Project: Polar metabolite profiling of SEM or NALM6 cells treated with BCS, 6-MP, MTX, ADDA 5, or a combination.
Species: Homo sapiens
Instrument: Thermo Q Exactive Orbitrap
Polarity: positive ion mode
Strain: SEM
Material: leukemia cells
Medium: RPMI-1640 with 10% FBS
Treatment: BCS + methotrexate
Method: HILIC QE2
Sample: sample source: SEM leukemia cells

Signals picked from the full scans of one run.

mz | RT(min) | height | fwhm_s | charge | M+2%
152.082 | 3.64 | 1.2e6 | 20 | - | -
102.066 | 3.64 | 1.2e6 | 6 | - | -
158.092 | 3.64 | 9.7e5 | 26 | - | -
170.092 | 3.64 | 9.1e5 | 10 | - | -
130.098 | 3.64 | 9.0e5 | 23 | - | -
131.082 | 3.64 | 8.5e5 | 13 | - | -
193.108 | 3.64 | 8.2e5 | 16 | - | -
99.092 | 3.64 | 8.0e5 | 15 | - | -
141.077 | 3.64 | 7.7e5 | 7 | - | -
89.071 | 3.64 | 7.2e5 | 6 | - | -
168.113 | 3.64 | 6.5e5 | 6 | - | -
144.077 | 3.64 | 6.5e5 | 6 | - | -
116.082 | 3.64 | 6.3e5 | 25 | - | -
75.055 | 3.64 | 6.2e5 | 23 | - | -
195.088 | 3.64 | 6.0e5 | 17 | - | -
184.108 | 3.64 | 5.8e5 | 6 | - | -
142.061 | 3.64 | 5.8e5 | 19 | - | -
113.067 | 3.64 | 5.4e5 | 14 | - | -
129.102 | 3.64 | 5.4e5 | 13 | - | -
100.051 | 3.64 | 5.3e5 | 12 | - | -
129.066 | 3.64 | 5.2e5 | 16 | - | -
209.103 | 3.64 | 5.0e5 | 26 | - | -
145.097 | 3.64 | 4.8e5 | 15 | - | -
168.077 | 3.64 | 4.7e5 | 13 | - | -
878.876 | 3.64 | 4.5e5 | 15 | 1 | -
169.072 | 3.64 | 4.1e5 | 25 | - | -
211.119 | 3.64 | 4.0e5 | 42 | - | -
117.102 | 3.64 | 3.8e5 | 10 | - | -
234.134 | 3.64 | 3.6e5 | 60 | - | -
172.108 | 3.64 | 3.5e5 | 25 | - | -
171.088 | 3.64 | 3.5e5 | 29 | - | -
198.088 | 3.64 | 3.5e5 | 41 | - | -
146.092 | 3.64 | 3.2e5 | 12 | - | -
225.098 | 3.64 | 3.1e5 | 15 | - | -
160.072 | 3.64 | 3.0e5 | 12 | - | -
221.103 | 3.64 | 3.0e5 | 19 | - | -
133.061 | 3.64 | 2.9e5 | 12 | - | -
253.104 | 3.64 | 2.7e5 | 72 | - | -
323.104 | 3.64 | 2.3e5 | 13 | - | -
267.097 | 3.64 | 2.3e5 | 9 | - | -
217.108 | 3.64 | 2.2e5 | 20 | - | -
470.032 | 3.64 | 2.2e5 | 48 | - | -
250.130 | 3.64 | 2.1e5 | 25 | - | -
166.061 | 3.64 | 2.1e5 | 20 | - | -
199.083 | 3.64 | 2.1e5 | 23 | - | -
124.102 | 3.64 | 2.0e5 | 23 | - | -
285.094 | 3.64 | 2.0e5 | 88 | - | -
158.081 | 3.64 | 2.0e5 | 56 | - | -
157.072 | 3.64 | 1.9e5 | 20 | - | -
88.022 | 3.64 | 1.9e5 | 38 | - | -
283.092 | 3.64 | 1.8e5 | 29 | - | -
254.077 | 3.64 | 1.6e5 | 15 | - | -
434.101 | 3.67 | 1.1e6 | 22 | 1 | -
873.921 | 3.67 | 9.4e5 | 22 | 1 | 30
341.097 | 3.67 | 9.3e5 | 26 | - | -
153.066 | 3.67 | 8.7e5 | 39 | - | -
159.076 | 3.67 | 6.4e5 | 66 | - | -
360.111 | 3.67 | 5.5e5 | 14 | - | -
191.093 | 3.67 | 5.0e5 | 25 | - | -
466.907 | 3.67 | 4.3e5 | 26 | - | -
382.070 | 3.67 | 3.5e5 | 19 | - | -
172.072 | 3.67 | 3.5e5 | 23 | - | -
223.119 | 3.67 | 3.4e5 | 22 | - | -
130.061 | 3.67 | 3.4e5 | 36 | - | -
228.268 | 3.67 | 3.1e5 | 26 | - | -
150.055 | 3.67 | 3.1e5 | 33 | - | -
174.103 | 3.67 | 2.9e5 | 25 | - | -
287.124 | 3.67 | 2.8e5 | 60 | - | -
369.092 | 3.67 | 2.4e5 | 49 | - | -
226.119 | 3.67 | 2.4e5 | 70 | - | -
151.062 | 3.67 | 2.2e5 | 46 | - | -
135.079 | 3.67 | 2.0e5 | 9 | - | -
747.571 | 3.67 | 1.7e5 | 14 | - | -
240.098 | 3.67 | 1.7e5 | 10 | - | -
199.072 | 3.67 | 1.6e5 | 17 | - | -
82.053 | 3.69 | 1.5e6 | 20 | - | -
177.066 | 3.69 | 9.9e5 | 29 | - | -
279.058 | 3.69 | 6.0e5 | 25 | - | -
124.096 | 3.69 | 3.9e5 | 7 | - | -
452.928 | 3.69 | 3.8e5 | 16 | - | -
482.905 | 3.69 | 3.5e5 | 22 | - | -
162.090 | 3.69 | 2.4e5 | 59 | - | -
154.990 | 3.69 | 1.8e5 | 25 | - | -
260.113 | 3.71 | 1.8e6 | 22 | 1 | -
165.066 | 3.71 | 1.2e6 | 26 | - | -
341.036 | 3.71 | 3.1e5 | 20 | - | -
166.050 | 3.71 | 2.1e5 | 17 | - | -
168.066 | 3.74 | 1.2e6 | 22 | - | -
263.125 | 3.74 | 1.9e5 | 32 | - | -
243.097 | 3.76 | 1.6e6 | 36 | 1 | -
478.953 | 3.76 | 6.0e5 | 54 | - | -
253.082 | 3.76 | 3.1e5 | 39 | - | -
115.039 | 3.76 | 2.3e5 | 10 | - | -
239.139 | 3.76 | 2.0e5 | 80 | - | -
295.092 | 3.76 | 1.6e5 | 14 | - | -
124.083 | 3.79 | 1.7e6 | 16 | - | -
99.068 | 3.79 | 5.8e5 | 13 | - | -
96.068 | 3.79 | 4.4e5 | 20 | - | -
200.093 | 3.79 | 2.7e5 | 76 | - | -
181.061 | 3.79 | 1.6e5 | 23 | - | -
